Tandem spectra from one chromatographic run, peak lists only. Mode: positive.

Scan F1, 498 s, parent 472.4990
[425.352]=100|[339.129]=88|[427.283]=88|[469.539]=83|[425.319]=82|[273.222]=73|[308.189]=73|[470.287]=73|[405.063]=70|[270.990]=68|[457.241]=68|[225.101]=67|[294.934]=67|[340.156]=65

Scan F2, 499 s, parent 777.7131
[332.931]=100|[227.009]=86|[230.903]=82|[215.070]=77|[393.816]=75|[478.750]=74|[468.224]=72|[605.232]=68|[677.479]=66|[187.144]=65|[578.515]=65|[396.934]=63|[446.118]=63|[637.837]=62

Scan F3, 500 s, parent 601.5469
[481.384]=100|[423.349]=52|[226.951]=42|[482.386]=40|[483.392]=31|[531.377]=26|[210.117]=23|[155.104]=23|[384.961]=23|[137.039]=22|[407.425]=22|[464.915]=22|[489.367]=22|[599.411]=22

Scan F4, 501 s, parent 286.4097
[284.294]=100|[284.340]=95|[220.933]=89|[72.007]=57|[268.300]=55|[245.150]=53|[113.131]=50|[186.856]=49|[284.181]=49|[215.106]=48|[160.133]=45|[90.975]=44|[234.839]=44|[206.897]=42

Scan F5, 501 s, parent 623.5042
[503.244]=100|[499.397]=78|[531.235]=75|[551.260]=75|[559.233]=68|[504.251]=55|[621.386]=54|[218.916]=48|[552.267]=45|[152.042]=45|[595.297]=42|[532.254]=41|[620.404]=41|[620.453]=41

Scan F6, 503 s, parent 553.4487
[233.181]=100|[477.406]=94|[551.356]=90|[285.274]=69|[480.726]=49|[242.087]=48|[526.870]=47|[175.137]=46|[190.129]=44|[226.950]=44|[142.975]=38|[113.133]=37|[551.113]=37|[326.907]=37

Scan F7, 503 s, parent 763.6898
[226.949]=100|[233.095]=66|[262.250]=64|[346.876]=62|[683.076]=62|[628.851]=61|[643.488]=59|[481.389]=58|[492.868]=57|[263.069]=55|[577.398]=55|[570.452]=54|[675.364]=54|[160.971]=53

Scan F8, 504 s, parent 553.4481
[477.412]=100|[551.358]=99|[285.280]=78|[343.309]=60|[211.033]=50|[227.234]=50|[419.175]=49|[254.179]=46|[482.252]=45|[251.184]=42|[291.211]=35|[550.632]=35|[158.960]=34|[227.262]=33

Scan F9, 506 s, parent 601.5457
[481.384]=100|[482.388]=17|[423.342]=11|[483.390]=10|[439.338]=8|[424.346]=7|[598.383]=7|[533.499]=5|[210.900]=4|[298.919]=4|[583.437]=4|[200.955]=4|[208.101]=4|[322.246]=4

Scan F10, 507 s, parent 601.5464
[481.386]=100|[482.391]=44|[423.343]=42|[142.937]=12|[439.340]=11|[425.361]=6|[583.236]=6|[598.478]=6|[599.489]=6|[481.477]=6|[403.211]=5|[105.035]=5|[440.334]=5|[570.357]=5

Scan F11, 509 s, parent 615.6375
[613.427]=100|[613.344]=51|[335.257]=24|[530.325]=23|[305.252]=22|[424.909]=22|[226.953]=21|[304.191]=20|[535.755]=20|[570.348]=20|[159.970]=19|[229.072]=19|[335.228]=19|[397.371]=19

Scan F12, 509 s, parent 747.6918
[627.480]=100|[628.486]=27|[615.427]=26|[700.378]=20|[569.441]=17|[119.087]=17|[260.230]=16|[226.952]=15|[320.877]=15|[601.354]=15|[364.202]=14|[743.478]=14|[745.445]=14|[207.095]=13

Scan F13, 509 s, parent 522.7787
[520.291]=100|[213.079]=70|[270.306]=59|[519.819]=54|[457.345]=49|[209.006]=46|[273.180]=45|[407.374]=44|[302.848]=41|[322.329]=41|[323.910]=39|[140.068]=38|[152.079]=38|[508.382]=38

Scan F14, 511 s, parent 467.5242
[265.961]=100|[331.945]=100|[211.117]=85|[406.230]=75|[355.749]=74|[446.515]=74

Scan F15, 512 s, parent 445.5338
[189.137]=100|[190.121]=100|[443.330]=83|[324.293]=35|[362.275]=19|[427.748]=13|[105.066]=13|[242.183]=11|[443.824]=11|[131.070]=11|[429.373]=11|[207.143]=10|[181.118]=10|[430.378]=10

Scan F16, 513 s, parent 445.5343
[190.122]=100|[443.336]=80|[189.137]=65|[324.291]=33|[207.148]=30|[191.126]=25|[122.093]=18|[429.369]=18|[105.070]=14|[412.365]=12|[345.706]=10|[433.740]=10|[393.353]=9|[207.097]=9

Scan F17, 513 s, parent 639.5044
[538.253]=100|[503.249]=89|[492.211]=82|[521.266]=66|[466.237]=66|[539.253]=59|[566.246]=56|[494.262]=54|[452.209]=53|[565.241]=53|[523.230]=49|[504.244]=46|[436.251]=42|[451.208]=41

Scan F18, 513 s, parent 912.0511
[467.360]=100|[468.362]=30|[469.364]=16|[466.529]=12|[909.515]=6|[305.179]=4|[866.395]=4|[257.221]=4|[468.535]=4|[712.866]=4|[495.546]=3|[226.957]=3|[583.880]=3|[470.372]=3

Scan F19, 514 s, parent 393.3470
[159.119]=100|[378.325]=89|[391.272]=80|[111.119]=78|[377.328]=75|[362.201]=71|[132.986]=68|[227.175]=68|[195.128]=63|[315.304]=62|[366.293]=62|[220.929]=61|[137.130]=59|[189.096]=59

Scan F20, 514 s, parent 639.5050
[538.257]=100|[503.236]=56|[465.226]=55|[637.370]=55|[493.259]=54|[523.227]=52|[565.240]=49|[492.218]=48|[566.250]=47|[521.263]=43|[537.243]=43|[504.249]=39|[466.229]=38|[452.219]=38

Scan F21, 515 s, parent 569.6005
[513.261]=100|[567.646]=94|[133.064]=87|[159.970]=87|[334.215]=87|[294.941]=85|[301.222]=85|[503.297]=83|[248.940]=81|[249.892]=81|[567.338]=79|[92.979]=77|[430.909]=77|[566.479]=75

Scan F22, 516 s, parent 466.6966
[243.292]=100|[373.215]=100|[463.338]=92|[302.930]=91|[416.314]=91|[373.815]=81|[425.297]=80|[461.772]=78|[291.310]=77|[463.505]=72|[264.925]=70|[182.097]=69|[316.209]=66|[257.103]=62

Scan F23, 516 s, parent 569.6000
[211.030]=100|[362.924]=98|[566.357]=98|[366.313]=94|[217.107]=90|[553.339]=90|[297.950]=87|[463.261]=87|[158.964]=85|[120.986]=83|[507.166]=83|[284.261]=81|[294.948]=81|[535.326]=79

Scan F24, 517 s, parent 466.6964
[242.289]=100|[463.822]=77|[283.196]=64|[402.077]=60|[464.314]=60|[134.092]=58|[270.312]=54|[433.345]=54|[183.216]=53|[348.219]=51|[463.312]=51|[265.966]=49|[125.134]=48|[243.939]=47

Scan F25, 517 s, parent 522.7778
[163.116]=100|[453.293]=93|[240.027]=79|[503.438]=77|[441.345]=75|[197.115]=73|[339.258]=71|[411.860]=70|[453.179]=70|[270.314]=68|[361.753]=68|[505.304]=68|[509.279]=68|[357.846]=66

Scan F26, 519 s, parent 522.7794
[283.259]=100|[238.933]=84|[227.205]=82|[270.313]=81|[480.857]=78|[357.038]=76|[407.816]=72|[520.572]=69|[515.596]=66|[495.281]=65|[296.249]=62|[255.056]=61|[148.117]=59|[407.221]=58

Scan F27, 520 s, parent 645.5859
[643.452]=100|[423.348]=97|[526.425]=87|[565.412]=85|[61.082]=84|[223.082]=84|[518.464]=80|[459.279]=79|[537.235]=79|[179.065]=77|[494.281]=77|[479.170]=75|[363.940]=74|[160.963]=70

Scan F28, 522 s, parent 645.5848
[197.157]=100|[525.417]=98|[642.433]=98|[579.336]=95|[290.133]=89|[393.841]=85|[424.360]=85|[299.143]=84|[270.215]=80|[326.871]=80|[484.372]=80|[493.377]=80|[643.466]=80|[577.403]=78

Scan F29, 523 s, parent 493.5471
[288.924]=100|[491.306]=49|[95.084]=39|[449.894]=36|[359.373]=35|[426.137]=34|[226.950]=33|[233.207]=33|[485.341]=33|[356.902]=33|[259.082]=31|[471.357]=31|[215.068]=30|[302.176]=30

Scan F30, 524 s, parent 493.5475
[362.929]=100|[242.283]=83|[188.110]=74|[226.949]=71|[485.591]=69|[491.305]=67|[423.291]=63|[221.145]=62|[427.353]=61|[460.290]=61|[166.085]=59|[455.309]=59|[464.792]=57|[243.213]=56

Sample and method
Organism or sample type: Cyanobacteria
Acquired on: maXis
Study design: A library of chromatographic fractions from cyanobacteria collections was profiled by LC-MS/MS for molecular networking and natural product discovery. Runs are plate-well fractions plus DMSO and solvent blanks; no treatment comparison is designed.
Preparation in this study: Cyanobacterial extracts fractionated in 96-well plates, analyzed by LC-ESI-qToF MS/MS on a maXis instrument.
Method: LC-ESI-qToF MS/MS, maXis
Study: Cyanobacteria
Accession: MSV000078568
